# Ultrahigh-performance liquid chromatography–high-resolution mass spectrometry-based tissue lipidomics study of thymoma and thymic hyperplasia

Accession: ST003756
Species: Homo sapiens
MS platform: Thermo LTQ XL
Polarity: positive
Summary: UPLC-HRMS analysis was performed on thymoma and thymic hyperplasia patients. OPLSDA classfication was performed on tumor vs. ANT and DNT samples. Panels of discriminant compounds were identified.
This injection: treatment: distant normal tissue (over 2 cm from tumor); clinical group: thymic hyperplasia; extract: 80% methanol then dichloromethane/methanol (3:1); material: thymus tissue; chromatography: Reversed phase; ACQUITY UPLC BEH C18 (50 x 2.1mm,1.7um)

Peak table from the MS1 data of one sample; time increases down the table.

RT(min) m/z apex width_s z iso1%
0.91 328.357 1.4e4 9 1 33
0.91 436.341 1.2e4 11 1 31
0.91 614.481 1.2e4 6 1 51
0.91 371.363 9.1e3 10 - -
0.91 764.526 8.9e3 7 - -
0.91 310.347 8.8e3 9 - -
0.91 228.233 7.4e3 6 - -
0.91 323.306 6.9e3 4 - -
0.91 581.398 6.7e3 14 - -
0.91 720.499 6.3e3 6 1 46
0.91 593.597 5.7e3 4 - -
0.91 384.323 5.5e3 20 - -
0.91 350.378 4.2e3 6 - -
0.91 846.223 4.1e3 7 - -
0.91 198.176 3.2e3 17 - -
0.93 496.339 3.9e4 7 1 24
0.93 299.306 2.4e4 8 - -
0.93 570.456 1.7e4 6 1 42
0.93 522.353 1.5e4 6 - -
0.93 366.323 8.7e3 6 - -
0.93 666.432 5.4e3 6 - -
0.93 415.389 4.7e3 10 - -
0.93 403.126 4.1e3 5 - -
0.93 585.431 3.9e3 5 - -
0.93 704.449 3.2e3 5 - -
0.94 526.430 2.5e4 7 1 20
0.94 346.347 1.1e4 6 - -
0.94 480.307 1.0e4 7 - -
0.94 364.342 7.2e3 9 - -
0.94 245.734 6.3e3 4 - -
0.94 508.434 5.7e3 6 - -
0.94 676.475 5.3e3 11 - -
0.94 408.368 5.3e3 5 - -
0.94 325.366 4.1e3 11 - -
0.96 482.404 3.6e4 6 1 16
0.96 275.259 3.3e4 5 - -
0.96 533.503 2.4e4 6 1 19
0.96 463.378 2.0e4 7 1 29
0.96 485.359 1.4e4 7 - -
0.96 446.420 1.2e4 6 - -
0.96 521.539 1.1e4 5 - -
0.96 319.284 9.3e3 6 - -
0.96 200.126 8.7e3 6 - -
0.96 370.404 8.6e3 7 - -
0.96 427.355 7.8e3 6 - -
0.96 948.515 6.4e3 4 - -
0.96 242.249 6.3e3 10 - -
0.96 636.423 5.1e3 7 - -
0.96 557.502 4.6e3 4 - -
0.98 920.484 4.1e4 7 1 43
0.98 312.363 3.9e4 6 1 15
0.98 438.378 3.2e4 7 1 20
0.98 328.321 1.0e4 13 - -
0.98 374.303 8.7e3 9 - -
0.98 434.323 7.0e3 29 - -
0.98 664.116 3.7e3 7 - -
0.98 321.327 3.6e3 6 - -
0.98 760.576 3.4e3 5 - -
0.99 394.352 4.4e4 7 1 13
0.99 351.323 2.8e4 6 - -
0.99 384.360 1.8e4 14 - -
0.99 445.366 1.4e4 7 1 31
0.99 488.393 7.8e3 15 - -
0.99 396.232 6.1e3 6 - -
0.99 925.438 5.8e3 6 - -
0.99 443.351 5.3e3 12 - -
0.99 639.638 5.2e3 7 - -
0.99 409.876 5.1e3 4 - -
0.99 289.274 5.0e3 8 - -
0.99 502.216 4.4e3 6 - -
0.99 123.091 4.1e3 20 - -
0.99 692.448 3.1e3 8 - -
0.99 582.206 3.0e3 6 - -
1.01 617.597 4.0e4 9 1 35
1.01 364.216 2.9e4 8 1 17
1.01 263.237 1.7e4 6 1 17
1.01 318.220 1.6e4 7 - -
1.01 306.300 1.6e4 11 - -
1.01 619.497 9.9e3 5 - -
1.01 470.341 9.7e3 8 - -
1.01 384.332 9.5e3 13 - -
1.01 348.238 7.2e3 8 - -
1.01 643.471 6.5e3 6 - -
1.01 672.524 6.0e3 7 - -
1.01 581.500 5.7e3 4 - -
1.01 716.549 5.2e3 6 - -
1.01 584.479 4.6e3 5 - -
1.01 461.362 4.0e3 12 - -
1.01 152.071 3.9e3 16 - -
1.01 627.494 3.7e3 4 - -
1.01 416.884 3.3e3 5 - -
1.01 270.244 3.1e3 23 - -
1.01 408.229 2.9e3 6 - -
1.03 314.342 1.6e4 7 - -
1.03 456.289 1.5e4 8 - -
1.03 650.438 1.2e4 8 1 37
1.03 442.345 9.8e3 7 - -
1.03 661.544 8.7e3 6 1 45
1.03 376.318 7.8e3 11 - -
1.03 338.328 7.6e3 11 - -
